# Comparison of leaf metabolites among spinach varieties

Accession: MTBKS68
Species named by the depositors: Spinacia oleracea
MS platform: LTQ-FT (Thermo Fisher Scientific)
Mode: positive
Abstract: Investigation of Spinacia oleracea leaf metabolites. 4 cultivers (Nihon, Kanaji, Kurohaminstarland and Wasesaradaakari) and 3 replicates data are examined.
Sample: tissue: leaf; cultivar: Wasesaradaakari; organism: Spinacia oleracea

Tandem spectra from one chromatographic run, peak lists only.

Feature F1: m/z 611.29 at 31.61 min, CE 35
peaks = [
    (195.08, 124),
    (397.25, 427),
    (398.24, 685),
    (399.31, 933),
    (437.17, 128),
    (438.17, 124),
    (448.22, 273),
    (449.17, 831),
    (450.24, 999),
    (579.27, 442)
]

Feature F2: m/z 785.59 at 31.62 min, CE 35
peaks = [
    (490.23, 304),
    (502.53, 666),
    (522.02, 455),
    (547.70, 357),
    (554.30, 999),
    (575.27, 391),
    (663.96, 716),
    (700.19, 402),
    (753.56, 629),
    (767.16, 366)
]

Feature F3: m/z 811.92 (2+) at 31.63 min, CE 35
peaks = [
    (666.90, 152),
    (680.17, 285),
    (680.92, 467),
    (723.50, 144),
    (736.73, 444),
    (737.51, 999),
    (788.98, 253),
    (794.09, 154),
    (1165.62, 109),
    (1166.56, 157)
]

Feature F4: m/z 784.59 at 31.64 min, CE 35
peaks = [
    (461.30, 401),
    (483.88, 496),
    (502.61, 462),
    (504.45, 999),
    (520.28, 705),
    (522.28, 778),
    (541.27, 438),
    (599.48, 641),
    (628.87, 378),
    (643.15, 499)
]

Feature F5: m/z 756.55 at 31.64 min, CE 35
peaks = [
    (329.24, 498),
    (478.16, 457),
    (496.54, 691),
    (500.35, 375),
    (529.64, 443),
    (552.38, 353),
    (611.30, 395),
    (710.40, 619),
    (728.40, 298),
    (738.15, 999)
]

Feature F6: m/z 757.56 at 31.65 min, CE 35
peaks = [
    (330.99, 649),
    (351.20, 381),
    (479.29, 448),
    (501.18, 999),
    (595.22, 370),
    (688.98, 879),
    (710.93, 630),
    (725.17, 691),
    (739.29, 437),
    (742.32, 517)
]

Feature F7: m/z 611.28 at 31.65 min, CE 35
peaks = [
    (195.14, 151),
    (367.19, 117),
    (397.25, 294),
    (398.24, 681),
    (399.25, 792),
    (438.13, 117),
    (448.14, 213),
    (449.15, 591),
    (450.24, 999),
    (579.35, 306)
]

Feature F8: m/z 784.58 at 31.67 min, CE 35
peaks = [
    (446.02, 733),
    (485.00, 742),
    (502.20, 579),
    (520.40, 491),
    (522.22, 999),
    (553.43, 746),
    (599.76, 381),
    (622.15, 765),
    (643.64, 544),
    (677.29, 762)
]

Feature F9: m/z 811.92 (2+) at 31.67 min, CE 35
peaks = [
    (666.95, 152),
    (679.89, 116),
    (680.68, 552),
    (723.37, 123),
    (736.68, 349),
    (737.44, 999),
    (788.98, 236),
    (794.02, 122),
    (1165.49, 119),
    (1166.57, 145)
]

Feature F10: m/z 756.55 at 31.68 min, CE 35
peaks = [
    (490.81, 506),
    (496.51, 334),
    (500.10, 714),
    (571.42, 614),
    (597.32, 565),
    (609.49, 999),
    (633.22, 349),
    (681.67, 618),
    (710.29, 615),
    (713.18, 383)
]

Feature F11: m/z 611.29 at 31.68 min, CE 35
peaks = [
    (366.48, 100),
    (367.22, 105),
    (397.21, 317),
    (398.34, 581),
    (399.29, 652),
    (438.22, 123),
    (448.21, 205),
    (449.19, 616),
    (450.19, 999),
    (579.31, 337)
]

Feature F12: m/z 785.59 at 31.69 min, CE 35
peaks = [
    (473.50, 231),
    (503.10, 190),
    (521.68, 262),
    (548.35, 999),
    (554.39, 364),
    (580.73, 180),
    (605.01, 232),
    (715.13, 188),
    (739.23, 603),
    (763.33, 325)
]

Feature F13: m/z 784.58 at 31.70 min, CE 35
peaks = [
    (502.33, 735),
    (504.39, 834),
    (531.29, 470),
    (553.28, 723),
    (643.02, 610),
    (653.62, 501),
    (660.28, 808),
    (698.97, 803),
    (726.36, 643),
    (740.35, 999)
]

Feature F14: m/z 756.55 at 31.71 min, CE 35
peaks = [
    (317.35, 903),
    (478.47, 596),
    (479.27, 519),
    (496.19, 363),
    (500.35, 999),
    (594.19, 619),
    (683.00, 795),
    (710.11, 701),
    (738.52, 405),
    (742.04, 761)
]

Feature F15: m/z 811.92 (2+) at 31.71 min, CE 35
peaks = [
    (666.90, 134),
    (680.18, 273),
    (680.92, 445),
    (723.45, 167),
    (736.85, 541),
    (737.49, 999),
    (788.93, 295),
    (1165.48, 115),
    (1166.55, 151),
    (1223.55, 77)
]

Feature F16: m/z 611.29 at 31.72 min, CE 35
peaks = [
    (195.14, 152),
    (366.33, 108),
    (397.18, 420),
    (398.25, 761),
    (399.21, 971),
    (438.22, 130),
    (448.15, 286),
    (449.18, 786),
    (450.15, 999),
    (579.33, 431)
]

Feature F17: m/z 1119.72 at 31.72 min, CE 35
peaks = [
    (451.92, 163),
    (939.18, 81),
    (957.15, 233),
    (1102.25, 999)
]

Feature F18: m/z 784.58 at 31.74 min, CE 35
peaks = [
    (309.19, 350),
    (502.30, 999),
    (504.37, 333),
    (522.32, 777),
    (553.93, 312),
    (599.28, 388),
    (645.93, 680),
    (725.86, 565),
    (730.04, 719),
    (766.38, 350)
]

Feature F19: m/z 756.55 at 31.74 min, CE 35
peaks = [
    (387.28, 942),
    (476.38, 335),
    (478.46, 864),
    (496.33, 999),
    (500.04, 761),
    (615.39, 417),
    (650.39, 525),
    (667.47, 784),
    (674.92, 326),
    (712.31, 327)
]

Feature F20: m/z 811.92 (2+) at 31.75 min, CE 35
peaks = [
    (666.98, 142),
    (680.55, 847),
    (681.45, 157),
    (723.28, 170),
    (736.90, 813),
    (737.53, 999),
    (788.98, 332),
    (794.32, 114),
    (1165.49, 156),
    (1166.47, 224)
]

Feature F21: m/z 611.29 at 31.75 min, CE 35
peaks = [
    (195.12, 138),
    (367.17, 127),
    (397.22, 425),
    (398.27, 703),
    (399.32, 836),
    (438.23, 129),
    (448.21, 239),
    (449.26, 759),
    (450.20, 999),
    (579.36, 386)
]

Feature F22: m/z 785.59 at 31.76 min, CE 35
peaks = [
    (505.57, 464),
    (521.27, 422),
    (523.25, 999),
    (527.24, 221),
    (553.74, 240),
    (607.01, 187),
    (651.77, 218),
    (731.04, 269),
    (739.36, 258),
    (767.17, 386)
]

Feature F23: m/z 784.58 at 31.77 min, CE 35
peaks = [
    (502.29, 461),
    (504.52, 830),
    (520.37, 999),
    (522.50, 388),
    (570.29, 219),
    (572.10, 258),
    (663.38, 388),
    (690.36, 327),
    (753.85, 377),
    (767.16, 331)
]

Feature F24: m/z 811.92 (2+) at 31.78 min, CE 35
peaks = [
    (666.92, 114),
    (680.16, 253),
    (680.79, 330),
    (681.50, 143),
    (723.34, 119),
    (728.51, 85),
    (737.15, 999),
    (737.89, 222),
    (788.81, 219),
    (1166.48, 166)
]

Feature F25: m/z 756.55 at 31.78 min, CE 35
peaks = [
    (346.51, 388),
    (484.52, 372),
    (496.32, 308),
    (500.28, 879),
    (608.18, 274),
    (682.22, 451),
    (708.26, 999),
    (710.13, 424),
    (738.44, 384),
    (746.87, 962)
]

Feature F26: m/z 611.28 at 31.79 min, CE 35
peaks = [
    (195.15, 165),
    (366.25, 130),
    (397.21, 382),
    (398.21, 673),
    (399.21, 912),
    (437.14, 136),
    (448.31, 253),
    (449.23, 764),
    (450.28, 999),
    (579.32, 439)
]

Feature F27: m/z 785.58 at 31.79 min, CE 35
peaks = [
    (266.56, 359),
    (455.22, 244),
    (502.31, 329),
    (525.17, 328),
    (548.55, 999),
    (554.48, 240),
    (557.60, 196),
    (591.84, 224),
    (644.56, 597),
    (739.45, 748)
]

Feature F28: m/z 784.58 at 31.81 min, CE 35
peaks = [
    (453.12, 285),
    (502.39, 999),
    (504.50, 491),
    (520.23, 854),
    (522.23, 288),
    (599.30, 273),
    (601.49, 246),
    (694.14, 292),
    (706.38, 375),
    (745.34, 253)
]

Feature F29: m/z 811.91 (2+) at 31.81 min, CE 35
peaks = [
    (666.73, 143),
    (680.14, 266),
    (680.93, 437),
    (723.27, 173),
    (736.68, 320),
    (737.44, 999),
    (788.92, 283),
    (794.44, 75),
    (1165.51, 126),
    (1166.50, 162)
]

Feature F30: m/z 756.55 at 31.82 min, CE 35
peaks = [
    (478.29, 999),
    (496.34, 457),
    (500.32, 762),
    (518.33, 306),
    (548.29, 697),
    (574.14, 312),
    (579.59, 432),
    (601.41, 269),
    (658.57, 336),
    (712.34, 592)
]

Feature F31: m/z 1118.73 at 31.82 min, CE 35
peaks = [
    (777.70, 510),
    (885.33, 999),
    (901.75, 549),
    (943.72, 377),
    (957.41, 402),
    (959.10, 908),
    (1056.22, 320),
    (1100.94, 525),
    (1101.74, 235)
]

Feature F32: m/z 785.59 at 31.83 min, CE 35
peaks = [
    (502.52, 999),
    (503.52, 286),
    (505.58, 365),
    (528.39, 343),
    (560.41, 262),
    (566.09, 373),
    (602.45, 400),
    (719.42, 445),
    (753.47, 392),
    (766.89, 299)
]

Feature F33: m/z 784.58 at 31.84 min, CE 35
peaks = [
    (502.46, 999),
    (504.36, 907),
    (520.27, 253),
    (553.38, 600),
    (599.65, 338),
    (703.19, 191),
    (720.87, 207),
    (734.08, 245),
    (766.18, 162),
    (771.21, 289)
]

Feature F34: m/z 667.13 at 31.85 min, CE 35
peaks = [
    (230.18, 23),
    (269.09, 45),
    (323.11, 116),
    (330.18, 86),
    (345.11, 999)
]

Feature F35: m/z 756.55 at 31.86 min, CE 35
peaks = [
    (380.02, 762),
    (496.32, 461),
    (500.40, 999),
    (608.39, 848),
    (609.04, 905),
    (615.40, 775),
    (675.20, 571),
    (685.29, 614),
    (715.43, 599),
    (728.53, 531)
]

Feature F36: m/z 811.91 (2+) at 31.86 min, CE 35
peaks = [
    (666.69, 157),
    (680.20, 278),
    (680.91, 524),
    (723.22, 186),
    (736.78, 681),
    (737.50, 999),
    (788.98, 271),
    (794.17, 163),
    (1165.53, 130),
    (1166.55, 164)
]

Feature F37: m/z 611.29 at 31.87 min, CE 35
peaks = [
    (195.12, 129),
    (367.26, 97),
    (397.21, 322),
    (398.24, 485),
    (399.28, 725),
    (438.26, 145),
    (448.26, 152),
    (449.24, 657),
    (450.20, 999),
    (579.23, 396)
]

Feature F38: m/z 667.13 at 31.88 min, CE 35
peaks = [
    (269.15, 49),
    (323.12, 120),
    (330.10, 108),
    (345.10, 999)
]

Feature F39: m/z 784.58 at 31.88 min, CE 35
peaks = [
    (453.20, 181),
    (454.21, 354),
    (478.23, 598),
    (502.46, 999),
    (522.59, 469),
    (553.60, 996),
    (599.14, 217),
    (612.42, 212),
    (702.61, 250),
    (738.40, 211)
]

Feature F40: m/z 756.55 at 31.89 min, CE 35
peaks = [
    (383.38, 457),
    (423.02, 287),
    (478.60, 471),
    (496.32, 919),
    (500.22, 999),
    (512.33, 263),
    (573.50, 240),
    (635.12, 262),
    (720.06, 441),
    (740.65, 284)
]

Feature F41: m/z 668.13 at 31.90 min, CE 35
peaks = [
    (231.15, 40),
    (241.15, 28),
    (269.05, 43),
    (270.15, 34),
    (323.07, 124),
    (324.12, 91),
    (330.07, 119),
    (331.14, 72),
    (345.07, 905),
    (346.10, 999)
]

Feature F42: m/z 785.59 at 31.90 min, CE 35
peaks = [
    (502.40, 645),
    (522.25, 627),
    (547.96, 999),
    (554.61, 851),
    (570.12, 395),
    (610.15, 275),
    (625.92, 710),
    (668.54, 582),
    (737.40, 322),
    (739.45, 471)
]

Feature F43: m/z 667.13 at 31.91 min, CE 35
peaks = [
    (269.04, 43),
    (323.16, 114),
    (330.12, 93),
    (345.08, 999)
]

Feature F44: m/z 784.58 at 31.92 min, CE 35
peaks = [
    (502.48, 999),
    (504.36, 583),
    (520.43, 498),
    (553.05, 592),
    (553.81, 285),
    (573.17, 282),
    (599.15, 282),
    (643.65, 921),
    (704.40, 414),
    (738.19, 308)
]

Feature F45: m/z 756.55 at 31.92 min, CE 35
peaks = [
    (422.58, 415),
    (478.27, 481),
    (496.06, 638),
    (500.18, 999),
    (566.22, 332),
    (573.41, 361),
    (609.43, 333),
    (710.24, 555),
    (732.79, 350),
    (741.14, 406)
]

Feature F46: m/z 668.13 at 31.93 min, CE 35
peaks = [
    (231.19, 25),
    (269.00, 46),
    (270.15, 30),
    (306.09, 30),
    (323.05, 104),
    (323.98, 99),
    (330.04, 76),
    (331.18, 90),
    (345.07, 827),
    (346.08, 999)
]

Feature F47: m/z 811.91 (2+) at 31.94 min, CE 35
peaks = [
    (665.97, 60),
    (666.82, 99),
    (680.54, 476),
    (681.42, 85),
    (723.28, 98),
    (737.14, 999),
    (737.94, 192),
    (788.91, 207),
    (1165.60, 95),
    (1166.55, 120)
]

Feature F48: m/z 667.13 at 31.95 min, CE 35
peaks = [
    (230.09, 25),
    (241.09, 22),
    (269.15, 50),
    (305.05, 23),
    (323.04, 115),
    (330.15, 104),
    (345.08, 999)
]

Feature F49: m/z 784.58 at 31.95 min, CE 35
peaks = [
    (355.40, 206),
    (456.58, 469),
    (502.20, 618),
    (504.53, 627),
    (522.40, 308),
    (553.52, 999),
    (566.15, 291),
    (643.45, 438),
    (730.06, 740),
    (767.03, 369)
]

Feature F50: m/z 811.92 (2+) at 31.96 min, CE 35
peaks = [
    (667.01, 116),
    (680.08, 154),
    (680.87, 393),
    (723.58, 98),
    (737.13, 999),
    (737.93, 173),
    (788.95, 222),
    (794.06, 97),
    (1165.60, 108),
    (1166.56, 136)
]

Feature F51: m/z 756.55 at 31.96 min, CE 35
peaks = [
    (478.29, 744),
    (500.44, 999),
    (502.08, 204),
    (521.44, 248),
    (543.39, 189),
    (549.32, 222),
    (552.15, 187),
    (707.27, 248),
    (710.71, 573),
    (731.66, 332)
]

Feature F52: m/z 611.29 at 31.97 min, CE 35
peaks = [
    (195.13, 126),
    (367.19, 127),
    (397.23, 330),
    (398.24, 721),
    (399.22, 941),
    (438.19, 147),
    (448.23, 214),
    (449.18, 685),
    (450.25, 999),
    (579.12, 471)
]

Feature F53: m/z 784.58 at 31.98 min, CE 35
peaks = [
    (241.12, 238),
    (453.27, 201),
    (502.61, 819),
    (504.23, 930),
    (520.02, 999),
    (609.89, 202),
    (622.24, 220),
    (686.19, 276),
    (721.02, 286),
    (751.28, 286)
]

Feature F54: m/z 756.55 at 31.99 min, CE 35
peaks = [
    (473.47, 199),
    (478.28, 227),
    (496.38, 782),
    (500.49, 999),
    (502.17, 270),
    (609.25, 519),
    (615.43, 300),
    (678.34, 548),
    (689.01, 287),
    (738.34, 225)
]

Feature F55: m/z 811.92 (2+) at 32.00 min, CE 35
peaks = [
    (666.89, 129),
    (679.84, 83),
    (680.77, 630),
    (723.52, 104),
    (737.13, 999),
    (737.87, 226),
    (788.96, 177),
    (794.19, 68),
    (1165.47, 76),
    (1166.45, 148)
]

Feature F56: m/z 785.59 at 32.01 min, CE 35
peaks = [
    (324.07, 259),
    (443.20, 284),
    (503.95, 474),
    (504.66, 244),
    (553.73, 552),
    (573.43, 345),
    (606.44, 408),
    (653.24, 262),
    (679.22, 539),
    (706.45, 999)
]

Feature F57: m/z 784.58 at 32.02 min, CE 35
peaks = [
    (312.02, 487),
    (502.28, 776),
    (504.33, 698),
    (520.10, 999),
    (522.19, 675),
    (599.47, 385),
    (601.23, 453),
    (643.33, 472),
    (676.45, 453),
    (754.51, 331)
]

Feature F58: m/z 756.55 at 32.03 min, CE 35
peaks = [
    (478.23, 353),
    (496.49, 304),
    (500.23, 432),
    (530.57, 268),
    (576.32, 306),
    (609.32, 427),
    (674.53, 433),
    (710.01, 202),
    (733.98, 264),
    (741.79, 999)
]

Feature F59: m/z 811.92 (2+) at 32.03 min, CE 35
peaks = [
    (666.99, 96),
    (680.29, 327),
    (680.99, 391),
    (723.48, 129),
    (737.14, 999),
    (737.98, 175),
    (789.06, 209),
    (1066.46, 71),
    (1165.52, 88),
    (1166.51, 150)
]

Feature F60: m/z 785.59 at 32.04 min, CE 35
peaks = [
    (422.21, 615),
    (455.61, 334),
    (502.34, 601),
    (503.58, 745),
    (504.36, 999),
    (522.42, 908),
    (541.97, 435),
    (766.41, 485),
    (767.24, 435),
    (770.95, 327)
]

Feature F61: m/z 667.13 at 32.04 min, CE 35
peaks = [
    (230.19, 32),
    (241.10, 20),
    (259.10, 23),
    (269.14, 46),
    (304.98, 28),
    (323.12, 115),
    (330.20, 117),
    (345.07, 999)
]

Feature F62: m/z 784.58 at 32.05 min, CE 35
peaks = [
    (454.36, 486),
    (481.55, 362),
    (499.96, 478),
    (502.49, 999),
    (520.02, 593),
    (553.30, 615),
    (612.02, 380),
    (654.48, 865),
    (710.65, 354),
    (762.27, 381)
]

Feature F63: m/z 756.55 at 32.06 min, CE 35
peaks = [
    (419.22, 124),
    (424.82, 130),
    (496.33, 393),
    (499.71, 173),
    (500.42, 999),
    (594.29, 154),
    (609.41, 119),
    (628.51, 171),
    (738.27, 167),
    (747.24, 384)
]

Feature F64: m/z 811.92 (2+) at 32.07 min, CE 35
peaks = [
    (666.87, 111),
    (680.14, 257),
    (680.92, 437),
    (723.42, 110),
    (736.66, 361),
    (737.43, 999),
    (788.79, 188),
    (794.09, 138),
    (1165.55, 106),
    (1166.56, 128)
]

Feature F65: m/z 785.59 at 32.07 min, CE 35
peaks = [
    (505.50, 147),
    (548.30, 716),
    (553.69, 999),
    (605.23, 265),
    (613.63, 105),
    (623.71, 309),
    (650.32, 110),
    (693.33, 136),
    (753.60, 259),
    (767.87, 127)
]

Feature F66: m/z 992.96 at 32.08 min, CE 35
peaks = [
    (700.32, 417),
    (756.13, 813),
    (764.43, 830),
    (821.23, 999),
    (878.34, 533),
    (902.67, 454),
    (911.61, 634),
    (918.46, 507),
    (944.60, 838),
    (948.78, 741)
]

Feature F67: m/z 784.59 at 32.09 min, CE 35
peaks = [
    (282.25, 278),
    (502.19, 667),
    (504.52, 578),
    (522.18, 270),
    (539.41, 275),
    (599.43, 536),
    (643.23, 999),
    (671.53, 428),
    (756.96, 277),
    (766.38, 895)
]

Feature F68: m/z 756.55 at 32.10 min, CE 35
peaks = [
    (478.59, 311),
    (492.31, 189),
    (496.37, 999),
    (500.43, 824),
    (606.85, 558),
    (608.27, 391),
    (609.27, 270),
    (710.25, 301),
    (738.16, 249),
    (739.32, 186)
]

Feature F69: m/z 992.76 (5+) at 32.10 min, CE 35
peaks = [
    (756.51, 347),
    (820.96, 472),
    (1048.15, 445),
    (1104.90, 999),
    (1107.47, 398),
    (1207.95, 343),
    (1274.56, 379),
    (1367.86, 319),
    (1376.46, 411),
    (1377.14, 325)
]

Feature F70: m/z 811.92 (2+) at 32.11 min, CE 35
peaks = [
    (666.36, 134),
    (680.00, 140),
    (680.69, 607),
    (681.35, 143),
    (723.20, 184),
    (736.79, 550),
    (737.51, 999),
    (788.93, 285),
    (794.09, 191),
    (1166.56, 159)
]

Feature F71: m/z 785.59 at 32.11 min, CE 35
peaks = [
    (388.34, 152),
    (505.07, 281),
    (520.50, 657),
    (521.48, 134),
    (523.36, 350),
    (553.94, 999),
    (602.22, 147),
    (639.18, 263),
    (763.12, 300),
    (776.09, 516)
]

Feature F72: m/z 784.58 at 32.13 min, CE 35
peaks = [
    (502.13, 592),
    (504.21, 651),
    (520.49, 842),
    (522.46, 598),
    (645.34, 660),
    (649.30, 770),
    (661.66, 892),
    (701.85, 480),
    (752.74, 999),
    (768.12, 482)
]

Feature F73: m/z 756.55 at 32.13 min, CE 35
peaks = [
    (258.39, 311),
    (383.74, 470),
    (467.24, 349),
    (496.28, 370),
    (500.40, 999),
    (529.22, 262),
    (554.36, 598),
    (613.23, 391),
    (668.93, 343),
    (678.06, 400)
]

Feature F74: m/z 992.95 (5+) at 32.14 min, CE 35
peaks = [
    (700.47, 259),
    (849.66, 233),
    (911.87, 389),
    (944.97, 270),
    (948.82, 365),
    (1048.45, 525),
    (1065.21, 388),
    (1104.98, 999),
    (1107.54, 416),
    (1274.10, 386)
]

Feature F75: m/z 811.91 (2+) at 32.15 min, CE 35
peaks = [
    (666.91, 139),
    (680.59, 679),
    (681.44, 101),
    (723.44, 172),
    (736.79, 549),
    (737.56, 999),
    (788.93, 250),
    (793.82, 112),
    (1165.50, 125),
    (1166.45, 163)
]

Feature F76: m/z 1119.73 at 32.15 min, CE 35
peaks = [
    (669.44, 153),
    (701.58, 437),
    (830.42, 999),
    (956.54, 624)
]

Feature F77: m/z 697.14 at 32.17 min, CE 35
peaks = [
    (260.10, 92),
    (299.11, 23),
    (330.07, 141),
    (335.03, 30),
    (345.06, 999),
    (353.00, 169)
]

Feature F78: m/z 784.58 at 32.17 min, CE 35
peaks = [
    (502.41, 999),
    (504.46, 475),
    (522.20, 522),
    (547.88, 399),
    (553.49, 450),
    (599.32, 414),
    (607.50, 315),
    (687.90, 320),
    (754.64, 525),
    (766.31, 326)
]

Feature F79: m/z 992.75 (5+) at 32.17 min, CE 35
peaks = [
    (755.96, 495),
    (764.30, 727),
    (892.46, 465),
    (934.90, 629),
    (949.27, 497),
    (1048.30, 999),
    (1104.89, 919),
    (1107.30, 783),
    (1274.05, 841),
    (1376.61, 480)
]

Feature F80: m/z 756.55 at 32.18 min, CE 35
peaks = [
    (478.34, 999),
    (496.29, 410),
    (500.45, 479),
    (534.26, 300),
    (584.45, 165),
    (599.54, 164),
    (666.20, 180),
    (696.45, 217),
    (709.91, 237),
    (733.02, 220)
]

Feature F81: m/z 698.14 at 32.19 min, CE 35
peaks = [
    (260.08, 121),
    (261.11, 71),
    (330.01, 181),
    (331.04, 131),
    (335.03, 31),
    (336.07, 30),
    (345.13, 999),
    (346.13, 959),
    (352.97, 184),
    (354.14, 153)
]

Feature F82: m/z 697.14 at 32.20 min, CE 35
peaks = [
    (260.07, 81),
    (299.03, 21),
    (330.07, 139),
    (335.10, 24),
    (345.10, 999),
    (353.05, 145)
]

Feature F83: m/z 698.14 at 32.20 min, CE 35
peaks = [
    (260.10, 85),
    (261.13, 79),
    (300.20, 25),
    (330.11, 135),
    (331.15, 142),
    (336.11, 29),
    (345.09, 920),
    (346.11, 999),
    (353.03, 151),
    (354.03, 122)
]

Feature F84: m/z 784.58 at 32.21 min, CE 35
peaks = [
    (453.16, 334),
    (504.04, 999),
    (520.18, 849),
    (522.13, 643),
    (553.60, 619),
    (641.32, 340),
    (643.39, 541),
    (692.73, 703),
    (721.01, 429),
    (765.80, 306)
]

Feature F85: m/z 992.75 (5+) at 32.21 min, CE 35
peaks = [
    (700.68, 402),
    (764.48, 712),
    (821.25, 835),
    (918.16, 354),
    (945.18, 314),
    (1048.45, 780),
    (1105.15, 999),
    (1107.17, 493),
    (1235.70, 466),
    (1377.02, 365)
]

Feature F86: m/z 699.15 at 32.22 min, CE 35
peaks = [
    (260.03, 113),
    (330.07, 122),
    (331.07, 158),
    (332.10, 129),
    (345.08, 969),
    (346.06, 999),
    (347.09, 883),
    (353.06, 122),
    (354.05, 122),
    (355.05, 122)
]

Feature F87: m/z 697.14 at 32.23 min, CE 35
peaks = [
    (260.20, 92),
    (299.14, 28),
    (330.18, 134),
    (335.05, 28),
    (345.09, 999),
    (353.02, 137)
]

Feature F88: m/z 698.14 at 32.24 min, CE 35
peaks = [
    (260.13, 102),
    (261.23, 70),
    (330.14, 147),
    (331.12, 113),
    (334.97, 24),
    (336.04, 23),
    (345.06, 974),
    (346.04, 999),
    (353.06, 155),
    (354.10, 137)
]

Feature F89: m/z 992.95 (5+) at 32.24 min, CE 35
peaks = [
    (764.42, 331),
    (820.76, 372),
    (944.74, 457),
    (948.84, 362),
    (1048.11, 534),
    (1064.86, 405),
    (1104.56, 941),
    (1107.31, 999),
    (1207.72, 459),
    (1376.69, 317)
]

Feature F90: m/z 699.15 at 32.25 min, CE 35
peaks = [
    (260.08, 124),
    (330.03, 161),
    (331.06, 99),
    (332.16, 131),
    (345.14, 999),
    (346.13, 933),
    (347.17, 930),
    (353.13, 161),
    (354.15, 131),
    (355.18, 132)
]

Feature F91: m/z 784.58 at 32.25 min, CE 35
peaks = [
    (502.62, 723),
    (504.28, 724),
    (504.90, 659),
    (522.39, 409),
    (545.82, 357),
    (553.36, 944),
    (589.91, 608),
    (621.91, 701),
    (671.37, 391),
    (737.81, 999)
]

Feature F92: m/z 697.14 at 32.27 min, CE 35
peaks = [
    (260.11, 84),
    (299.10, 30),
    (330.15, 154),
    (335.11, 30),
    (345.11, 999),
    (353.05, 164)
]

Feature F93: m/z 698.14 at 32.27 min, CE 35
peaks = [
    (260.09, 80),
    (261.09, 73),
    (299.02, 27),
    (330.07, 125),
    (331.06, 128),
    (335.14, 20),
    (345.11, 945),
    (346.07, 999),
    (353.07, 146),
    (354.15, 133)
]

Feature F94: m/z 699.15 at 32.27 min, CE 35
peaks = [
    (260.09, 118),
    (330.09, 173),
    (331.07, 141),
    (332.15, 109),
    (345.13, 999),
    (346.07, 928),
    (347.09, 954),
    (353.02, 157),
    (354.11, 172),
    (355.13, 162)
]

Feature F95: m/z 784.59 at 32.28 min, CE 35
peaks = [
    (371.35, 299),
    (502.36, 986),
    (504.34, 999),
    (522.24, 279),
    (553.37, 625),
    (599.03, 420),
    (601.69, 307),
    (693.83, 323),
    (724.16, 351),
    (738.04, 550)
]

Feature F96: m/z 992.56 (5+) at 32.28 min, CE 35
peaks = [
    (700.41, 438),
    (821.10, 356),
    (1048.32, 458),
    (1104.87, 999),
    (1107.08, 804),
    (1236.44, 395),
    (1245.77, 371),
    (1273.94, 451),
    (1274.89, 385),
    (1376.66, 496)
]

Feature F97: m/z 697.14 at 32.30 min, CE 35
peaks = [
    (260.07, 84),
    (299.12, 22),
    (329.99, 157),
    (335.11, 26),
    (345.09, 999),
    (353.04, 145)
]

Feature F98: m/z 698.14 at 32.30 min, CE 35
peaks = [
    (260.08, 108),
    (261.14, 73),
    (330.08, 143),
    (331.05, 132),
    (335.06, 37),
    (336.17, 29),
    (345.08, 968),
    (346.09, 999),
    (353.05, 149),
    (354.07, 133)
]

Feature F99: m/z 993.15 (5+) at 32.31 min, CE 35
peaks = [
    (700.63, 581),
    (764.47, 587),
    (935.27, 495),
    (944.90, 526),
    (1048.36, 847),
    (1104.99, 999),
    (1105.77, 538),
    (1107.37, 619),
    (1145.13, 491),
    (1273.90, 488)
]

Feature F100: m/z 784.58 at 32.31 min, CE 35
peaks = [
    (345.20, 294),
    (454.04, 254),
    (520.15, 578),
    (522.30, 760),
    (533.09, 254),
    (601.00, 248),
    (723.33, 329),
    (737.87, 948),
    (755.26, 342),
    (767.05, 999)
]
